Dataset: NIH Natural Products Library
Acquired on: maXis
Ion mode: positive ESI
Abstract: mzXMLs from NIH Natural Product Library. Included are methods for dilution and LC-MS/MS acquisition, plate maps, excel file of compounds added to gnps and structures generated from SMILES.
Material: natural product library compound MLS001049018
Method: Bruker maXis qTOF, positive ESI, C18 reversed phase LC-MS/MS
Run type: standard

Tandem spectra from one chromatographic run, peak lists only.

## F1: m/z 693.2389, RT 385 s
140.9605	69
155.1029	85
165.0098	64
177.0168	55
190.0459	52
210.0254	61
225.2230	74
254.8921	55
310.1573	61
313.1613	74
329.1171	56
371.1620	61
385.1728	76
419.2322	53
456.1275	48
488.1595	73
537.3971	100
548.7034	81
559.1773	53
601.2136	58
606.1035	55
621.7802	56

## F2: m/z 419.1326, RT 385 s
146.9911	100
159.1192	69
201.0945	93
285.9890	12
293.1519	29
306.0803	50
312.2920	95
367.7389	57
376.3185	86
384.1384	95
409.1466	69

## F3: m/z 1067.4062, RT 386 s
226.9540	25
253.9017	17
295.1180	21
314.1801	25
345.2474	27
357.1563	18
429.1107	21
470.1588	31
537.3956	35
550.2803	22
552.4020	26
553.3673	100
554.3652	30
555.3060	24
555.3694	72
556.3383	25
556.3748	26
619.2617	24
719.3111	25
734.0176	23
741.5968	25
979.4444	19

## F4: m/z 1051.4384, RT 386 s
369.2049	1
537.3942	100
538.3965	32
539.3949	10
540.3953	2

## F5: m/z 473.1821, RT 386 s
117.1055	10
131.0353	20
138.0527	96
151.0744	63
155.0361	94
172.1286	98
216.9639	80
223.1461	90
226.9499	59
231.1185	94
251.1598	73
286.1272	27
358.0938	78
367.1635	90
379.2936	100
405.1471	61
423.1865	24
426.1970	43
433.2561	78
444.7570	75
471.3596	96
473.1849	75

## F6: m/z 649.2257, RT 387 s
154.9965	100
264.9252	90
323.2583	79
327.2245	60
356.4348	62
371.1621	67
372.1664	75
513.9299	52
519.3040	40
537.3928	60
538.2551	58
540.2517	67
551.4953	69
561.5617	79
574.3824	58
575.1219	83
588.3425	81
591.3435	77
591.5371	65
603.3974	88
628.2042	81
642.1484	48

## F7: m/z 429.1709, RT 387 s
105.0304	20
135.1151	20
145.1045	24
158.9537	22
160.9371	16
161.1139	28
191.9577	20
193.9232	21
197.2326	14
197.8536	15
205.7642	25
212.1538	25
261.1325	23
268.9280	10
311.2899	100
323.2369	16
325.3300	25
330.1111	12
400.0396	21
405.1511	17
424.3582	14

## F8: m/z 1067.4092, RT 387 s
203.8047	17
205.0596	21
238.8277	16
263.1982	18
315.1582	24
339.1578	23
341.2065	17
371.1863	16
433.5213	16
514.7379	25
525.6594	17
536.8984	16
543.1283	17
552.3182	20
553.3740	100
554.3725	43
555.1658	17
555.3669	28
556.3925	16
581.0077	21
619.3067	21
770.3194	18

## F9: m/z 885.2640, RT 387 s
134.9994	29
140.1041	25
142.9453	23
222.9113	19
226.9469	21
269.7249	34
271.1290	20
313.1968	21
339.1692	19
371.1545	100
372.1574	22
373.0903	20
375.2385	26
389.1793	21
429.1275	22
465.1923	22
465.2567	24
481.1626	22
499.3307	25
537.3957	45
538.3840	19
883.5981	18

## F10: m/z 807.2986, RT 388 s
158.9635	3
206.9079	3
292.2229	3
293.1763	3
294.1790	3
303.3397	3
339.1659	3
341.1848	2
356.7696	3
369.2123	3
465.2657	3
480.3252	3
510.0755	3
537.2403	3
537.3940	100
538.3972	23
538.6841	2
539.4033	10
540.4002	4
541.3955	5
544.5444	2
641.3221	3

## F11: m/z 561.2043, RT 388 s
145.0615	22
181.0596	23
217.1078	20
243.1347	26
268.8630	22
283.2865	23
289.1384	26
293.1689	100
293.2172	35
294.1710	42
300.0108	28
321.0047	21
331.2116	26
339.1915	20
374.9960	33
398.3218	28
437.0138	20
524.4650	20
525.3542	39
538.3065	21
547.5674	21
559.3977	25

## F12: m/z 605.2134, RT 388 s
132.9929	17
133.1008	18
142.9359	16
171.1041	17
194.9947	21
219.9322	17
349.2238	21
380.1123	22
401.4464	16
420.2523	19
424.1209	25
439.7557	18
493.0448	26
495.2259	17
508.5304	20
516.0352	16
537.3954	100
539.4245	20
541.9142	16
566.7148	23
569.1006	19
576.2925	21

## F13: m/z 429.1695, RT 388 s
110.8885	76
145.9690	10
156.9952	59
158.9589	100
177.1098	67
216.9524	57
220.0090	24
261.1281	86
283.1693	71
285.1756	35
286.9057	29
311.2929	90
312.3031	57
353.1549	92
370.2973	61
373.1675	61
391.8857	63

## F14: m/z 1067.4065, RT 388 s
313.1789	12
314.1771	11
322.3147	17
328.3707	13
354.8625	13
400.2106	12
403.1709	15
457.1788	11
500.1499	13
537.4043	19
538.1541	11
551.4013	14
552.8942	16
553.0674	12
553.2172	15
553.3694	100
554.3728	29
556.9920	12
773.4332	15
870.5140	25
874.5411	19
1053.8845	14

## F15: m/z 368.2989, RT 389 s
141.9573	34
156.1733	69
172.0191	54
213.1553	30
222.0892	14
256.3004	100
261.0588	29
307.8976	36
313.1971	37
325.3267	46

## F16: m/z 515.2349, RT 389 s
105.0014	31
106.0058	7
108.8899	6
111.1214	8
115.0217	42
119.0283	8
135.0252	7
143.0172	100
144.0218	16
145.0191	9
161.0290	10
169.1936	7
277.1302	7
298.7921	8
311.2923	7
320.2532	7
320.3137	7
320.8732	8
374.4033	6
382.7677	8
426.0172	9
494.6510	7

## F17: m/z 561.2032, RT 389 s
199.1103	75
245.1128	31
272.1794	75
284.2558	61
288.9256	93
293.1630	66
315.1837	57
351.2990	69
371.1638	39
373.1758	63
385.2013	57
396.2440	40
402.9398	40
405.1841	54
414.0296	37
428.3785	43
484.3473	46
498.4562	39
526.3499	100
554.0656	30
554.4733	27
558.7838	39

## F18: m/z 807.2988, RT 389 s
120.9883	6
224.0842	6
293.1784	8
295.0984	5
304.8117	5
330.8717	6
337.7932	7
430.9032	6
497.3415	6
529.8259	7
537.0626	7
537.3931	100
538.2841	8
538.3930	56
539.0833	5
539.3899	12
540.4150	5
543.1714	6
597.2935	6
647.8465	7
688.5573	7
805.5204	5

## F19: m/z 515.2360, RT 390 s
102.0434	10
105.0028	10
106.9954	9
115.0214	33
117.0141	9
117.0905	8
132.9787	11
133.0322	20
133.0870	13
135.0309	9
135.0781	8
140.9607	9
142.9240	11
143.0166	100
144.0232	13
159.1195	10
161.0229	8
190.9609	7
210.0920	8
218.9298	8
304.2485	8
371.1686	9

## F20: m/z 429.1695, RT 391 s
198.9723	39
213.0826	56
214.8162	6
225.1277	61
239.1078	41
261.0266	53
309.2681	19
311.2875	96
312.3026	100
313.3098	42
345.8843	31
371.1624	39
385.1733	52
386.3069	40

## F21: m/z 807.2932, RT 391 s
266.2682	16
293.1694	26
295.1902	15
297.2375	38
327.9091	20
369.1950	14
371.1662	14
372.1649	15
409.1190	19
439.1382	15
463.2453	16
477.3157	17
499.3222	13
501.9273	20
537.3926	100
537.4847	23
538.3945	40
539.3999	29
720.3544	15
745.3586	16
779.3890	13
805.5304	16

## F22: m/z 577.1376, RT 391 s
168.9371	32
184.8878	33
186.9638	30
223.0957	31
240.9563	100
241.9661	33
243.9391	36
260.9526	32
306.8612	35
350.1913	43
371.1754	33
409.1480	51
411.0900	36
441.1633	50
454.1241	39
518.3615	39
541.3499	44
541.8678	39
542.3312	34
573.9345	37
575.3228	34
575.4053	82

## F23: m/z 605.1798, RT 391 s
160.9347	29
165.0970	35
175.9595	28
179.1365	29
300.9871	32
371.1611	28
373.1674	29
403.1429	26
453.2932	29
455.3124	46
463.2158	23
481.1280	30
537.3865	100
537.5031	30
538.3997	70
539.3928	39
540.3909	30
540.5852	26
545.0692	31
565.1097	29
603.3245	34
603.4027	31

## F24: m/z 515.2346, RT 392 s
104.1104	10
105.0021	31
115.0215	34
116.0739	15
131.1606	10
133.0313	41
135.0779	11
143.0172	100
143.0761	13
144.0167	9
144.0371	9
145.0085	9
161.0243	12
161.0633	13
190.9469	9
231.1486	9
347.1991	9
349.1674	9
371.1588	9
390.2516	10
398.3294	11
436.2271	11

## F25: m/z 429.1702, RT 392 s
151.1453	92
157.1770	73
158.9611	68
178.8034	73
185.8522	59
252.1852	51
254.8667	59
263.1657	63
303.8802	49
306.2057	100
311.2889	66
312.3026	53
322.6572	66
344.0429	54
350.0791	58
372.1526	69
385.1650	56
386.1851	64
388.7747	51
406.2452	54
423.0838	76
427.1669	53

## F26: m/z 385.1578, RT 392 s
109.0662	100
109.1140	8
137.0629	37
153.0500	54
175.1075	40
181.0487	38
209.0027	53
245.1121	26
255.0764	46
283.2592	28
287.1244	45
291.3554	6
296.0556	6
371.1588	28

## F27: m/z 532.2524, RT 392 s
104.9956	39
107.9673	56
115.0214	56
143.0137	50
144.9654	52
167.9424	44
180.9870	44
189.1278	54
201.0832	46
220.1267	40
234.1539	37
234.9983	33
340.2327	56
343.2534	33
349.0632	67
368.2429	55
375.2189	63
385.1572	36
403.1823	100
436.1896	13
445.2978	54
529.1556	24

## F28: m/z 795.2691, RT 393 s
128.9499	67
134.9924	50
221.0134	73
226.9587	74
278.1309	55
281.0960	59
295.2377	53
302.9061	50
329.2435	64
368.8695	53
371.1625	71
386.1890	67
440.8617	62
444.8112	58
450.2805	74
537.3867	100
611.0576	53
613.3721	80
650.4915	58
680.6346	56
693.3996	64
792.5560	64

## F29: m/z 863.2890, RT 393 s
100.8885	21
216.0443	22
346.2393	22
349.1790	76
349.2827	24
350.1863	57
350.2840	23
353.1880	24
371.1718	39
510.7941	22
536.6260	24
537.3863	100
538.1208	24
538.3916	39
539.3967	40
582.1016	22
593.0625	20
662.0397	26
777.3779	21
795.5228	28
796.5616	33
798.5400	22

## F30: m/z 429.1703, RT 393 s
107.9879	67
149.8681	28
153.0006	53
156.1431	65
163.1333	100
189.0729	58
190.9989	88
228.9628	63
232.7943	47
277.7987	81
311.2929	100
312.2917	42
315.0941	39
317.1039	65
338.3151	39
353.1465	77
371.1554	86
379.4131	65
413.2992	72
422.2159	49
423.7632	39
425.9046	25

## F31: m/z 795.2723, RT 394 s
179.9467	57
192.9375	49
268.9765	71
277.1754	65
283.0847	69
324.8413	66
325.2755	49
329.2215	56
338.1577	81
449.2375	53
456.1356	56
459.1414	69
460.2766	44
479.9401	51
507.1610	60
534.8887	63
537.3897	100
537.4326	54
538.3988	78
636.7722	59
689.8240	44
793.5135	49

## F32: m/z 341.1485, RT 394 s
104.0595	74
161.1010	100
216.9841	76
290.0114	74
301.1383	100

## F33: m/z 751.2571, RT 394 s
99.0557	30
149.0190	27
192.9596	33
339.2786	29
341.1949	28
349.1856	28
460.2851	27
462.2899	30
525.3026	25
531.1714	33
537.4067	24
538.3954	44
571.3416	26
601.3643	25
616.3572	28
653.3365	25
693.3616	31
694.3131	26
695.3652	28
709.3682	100
711.3776	53
712.3510	25

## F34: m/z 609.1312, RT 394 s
151.9659	70
217.2422	96
255.1207	80
309.2393	54
341.2647	80
354.6703	93
402.1634	59
408.9128	67
429.1927	83
464.9940	69
471.2033	72
509.3147	85
519.2941	74
525.9186	57
537.3796	61
537.4122	72
537.5110	65
538.2034	61
538.4250	65
539.4007	100
540.3942	67
565.4348	69

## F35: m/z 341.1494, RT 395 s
130.1754	100
168.0119	94
180.1872	52
180.9842	98
269.1234	94
311.1182	40

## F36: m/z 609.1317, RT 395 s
158.9585	31
177.1279	40
184.9442	53
194.9887	45
238.2126	30
292.9132	37
309.2068	29
321.2393	43
324.1746	31
341.2648	48
355.0603	30
371.1619	31
371.8529	42
510.2765	39
516.3058	31
537.3953	34
538.3942	50
539.4001	100
578.3235	32
581.1747	33
606.4193	29
607.3679	31

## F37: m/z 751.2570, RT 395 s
134.0896	33
226.9525	35
241.9687	51
243.0007	33
253.0871	35
269.0190	35
278.0941	37
288.9211	48
294.7794	62
343.2199	47
357.1260	33
371.2084	43
395.1832	42
471.1516	44
537.4143	50
667.0261	47
695.3635	37
709.3738	100
710.3708	91
710.3841	70
712.3827	35
748.1961	38

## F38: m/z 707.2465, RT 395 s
125.9681	71
163.9453	56
178.0987	81
338.2127	78
342.2583	81
384.2746	67
396.1712	57
405.4550	83
447.2025	100
509.9079	67
527.2935	59
537.3933	83
538.3929	62
554.3212	63
565.1274	76
601.3108	98
621.1348	63
621.4175	84
622.8820	67
698.2501	60
698.3868	65
702.6906	68

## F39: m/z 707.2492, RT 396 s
235.0992	58
255.9388	77
325.9765	51
456.4553	47
475.8643	64
494.8048	62
498.7262	52
500.9555	45
507.0052	69
525.3036	100
526.2574	45
536.3453	88
537.3882	52
538.3796	90
538.4082	53
590.4631	47
616.5215	57
653.7092	52
656.9241	52
659.5589	60
698.4669	47
704.6028	51

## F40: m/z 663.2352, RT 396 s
128.9500	73
198.9638	59
240.9640	67
277.1793	56
307.1086	69
330.8818	63
348.2943	74
378.2672	51
388.1984	51
434.2303	61
439.1546	79
481.2542	100
498.3973	70
514.8011	67
537.3908	91
585.5453	59
587.0296	66
619.8914	54
622.5652	57
654.5338	54
659.6151	59
660.3718	59

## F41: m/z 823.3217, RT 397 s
128.9568	9
224.0538	12
232.8798	9
267.2205	10
291.9471	10
305.2003	9
307.0807	11
309.1874	9
311.2465	9
412.7338	13
476.9199	13
483.1818	10
522.7704	10
537.3959	100
538.3999	51
539.3871	19
539.8217	10
541.4014	9
553.3572	11
677.2280	11
752.4169	10
759.3278	8

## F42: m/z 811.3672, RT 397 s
158.9665	9
159.9691	11
234.9832	8
244.8880	10
253.0401	9
297.2042	9
297.2394	32
298.2350	10
309.8457	8
311.1362	12
312.1798	8
348.8925	10
369.1757	9
371.1576	8
373.1365	9
457.7361	8
525.4952	8
537.3929	100
538.3964	26
538.4640	8
539.4128	8
540.3444	9

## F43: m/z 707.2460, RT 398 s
128.9492	61
161.0206	41
199.9055	48
205.0056	44
238.9263	31
275.1157	33
279.1545	35
347.2478	37
355.2862	34
357.1757	50
371.1671	41
374.1524	32
390.0203	38
436.2693	43
537.3872	100
538.4357	33
539.4106	40
543.3468	45
556.8510	49
584.9294	45
661.2676	44
663.0909	43

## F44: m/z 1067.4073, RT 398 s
145.9594	8
226.9441	8
303.8356	8
313.1772	12
313.2147	8
346.1398	11
376.2452	9
385.1968	10
386.9018	8
435.2099	8
537.4022	13
538.4132	9
548.3540	7
551.4000	18
552.4279	9
553.3662	100
554.3935	43
555.3759	18
556.3607	8
562.2793	9
602.4401	9
1065.7218	10

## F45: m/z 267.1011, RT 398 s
98.9866	100
145.0136	43
194.1008	48
198.1229	48
206.1899	42
250.1580	12

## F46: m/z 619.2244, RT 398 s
125.0075	34
168.0639	36
170.1863	32
186.9460	32
204.8005	36
219.0064	39
234.9834	45
240.9575	73
242.9553	64
275.1388	35
339.1658	35
356.6606	39
386.0175	32
411.1525	54
475.2874	43
506.5216	33
537.3920	54
555.7385	35
577.3370	100
579.3323	78
580.3176	35
599.6491	34

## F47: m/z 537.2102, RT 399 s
128.9545	27
133.0318	36
149.0193	29
157.8191	31
159.9414	34
162.9736	29
166.0317	29
216.9787	33
232.7432	28
234.9946	100
235.9999	33
282.2789	31
311.1609	29
358.8551	34
369.2012	91
382.6735	27
386.1777	29
412.0993	28
432.5192	31
449.2385	32
476.8678	39
522.9070	31

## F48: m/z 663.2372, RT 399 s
133.9447	83
168.9319	78
196.2277	59
221.0166	59
262.2112	63
266.9668	86
284.8528	58
293.1522	66
311.2522	58
376.2498	78
377.6791	59
377.7062	64
382.0469	95
448.4416	90
458.1280	63
482.2592	78
488.6967	59
498.2819	100
517.0254	71
539.3872	61
555.9587	86
609.9911	80

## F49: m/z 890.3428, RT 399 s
135.0041	17
180.1047	18
195.1975	16
257.1470	18
260.9365	19
264.1147	18
271.1160	16
306.8875	18
336.7033	20
371.1669	21
372.1660	16
374.2253	20
375.1345	16
376.2475	100
377.2483	50
378.2397	16
392.8513	18
537.3954	71
538.3843	49
538.3910	34
643.0568	18
691.0021	16

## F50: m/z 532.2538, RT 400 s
96.9477	60
119.0150	55
122.0984	77
134.9925	48
143.0157	71
144.8913	69
145.0111	58
202.8937	64
216.0445	52
235.0022	71
274.1459	95
278.2009	66
313.2568	69
339.1546	53
361.0943	60
386.1816	61
403.1892	100
448.2561	58
449.6815	76
498.3174	61
515.7681	50
530.3196	56

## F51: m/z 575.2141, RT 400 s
168.9358	100
173.0778	65
184.1010	51
192.0184	52
210.2016	56
238.8739	51
264.2293	55
293.9741	52
307.9114	52
354.7198	53
371.1823	52
393.2106	81
404.1824	60
455.2698	57
467.2810	53
500.3054	74
508.7815	56
519.2989	57
528.0305	64
559.4745	57
572.5143	53
573.3685	68

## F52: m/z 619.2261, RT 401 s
180.9497	32
195.9351	31
222.9025	34
240.9622	100
241.9546	42
242.9581	72
245.3056	23
246.0231	26
275.2311	26
287.0607	24
339.7414	32
347.6706	23
409.1793	30
437.2463	56
438.2335	26
537.3899	56
551.1171	24
574.4304	25
579.3319	24
580.3509	26
615.5801	26
616.7193	32

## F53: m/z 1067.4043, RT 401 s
129.9963	10
168.9965	6
226.9530	6
313.0279	6
313.1734	6
357.8266	7
387.1326	6
406.1173	6
425.7453	7
426.1848	6
537.3864	14
537.4393	6
538.3949	7
549.2823	7
552.4013	16
553.3680	100
554.3762	22
554.4321	7
555.3814	18
556.2967	7
556.3782	9
829.1544	7

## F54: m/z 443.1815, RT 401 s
180.9444	51
188.9775	79
213.9666	85
250.9990	77
284.2334	11
313.0455	75
321.2292	89
373.0136	100
436.7722	11

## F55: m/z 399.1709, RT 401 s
105.0672	82
111.0414	84
146.9589	67
171.1144	100
175.1156	84
227.2229	10
237.0288	69
283.2624	92
311.3013	75
315.1654	75
367.6973	82
380.3255	63
384.2325	84

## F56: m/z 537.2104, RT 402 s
228.0877	32
234.9818	31
245.0157	31
287.8434	35
301.2908	39
303.2320	32
322.0000	37
349.0450	36
369.2037	100
369.2337	33
374.3951	34
390.8813	37
403.1986	32
404.3784	31
434.6700	41
452.7592	37
474.1639	35
477.2633	34
485.9550	32
497.5757	35
534.2547	33
535.3455	34

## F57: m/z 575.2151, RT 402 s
128.9522	45
168.0276	36
168.9370	34
183.0359	35
199.0705	41
240.9607	100
241.9612	35
304.9083	37
312.2923	38
326.8790	42
393.2065	34
397.3532	37
409.1436	31
410.1448	38
412.0750	31
452.0057	37
459.2660	38
474.8012	41
494.7960	48
494.9377	33
523.8586	42
573.3499	39

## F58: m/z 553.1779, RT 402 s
136.0049	57
149.0193	46
174.1214	46
188.1385	78
201.0100	47
216.0971	50
219.1093	65
244.1283	46
251.1567	59
260.0691	59
261.1487	74
305.1516	47
312.2853	46
313.1863	53
325.8040	43
372.2451	47
442.1125	74
501.4010	46
528.6022	82
550.6357	49
551.3412	100
551.4440	40

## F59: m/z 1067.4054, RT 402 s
197.9712	15
313.2041	15
314.1874	15
352.2762	15
385.1809	17
427.2125	15
450.8132	14
454.8154	24
507.2337	17
537.4015	27
551.3921	15
552.3090	13
553.3636	100
554.3730	54
554.4200	16
555.2455	15
555.3652	15
556.4233	20
557.1841	15
587.4877	15
660.7811	17
768.5860	16

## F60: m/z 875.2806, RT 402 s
189.1232	10
189.1773	16
191.1093	9
355.2184	10
358.1955	10
359.1340	11
359.9303	12
361.1762	68
361.2190	9
362.1718	17
362.2827	11
366.0923	10
389.2932	10
535.3916	8
537.3953	100
538.3967	61
538.6385	13
539.4102	13
540.3935	19
582.3326	10
604.3267	11
697.9882	9
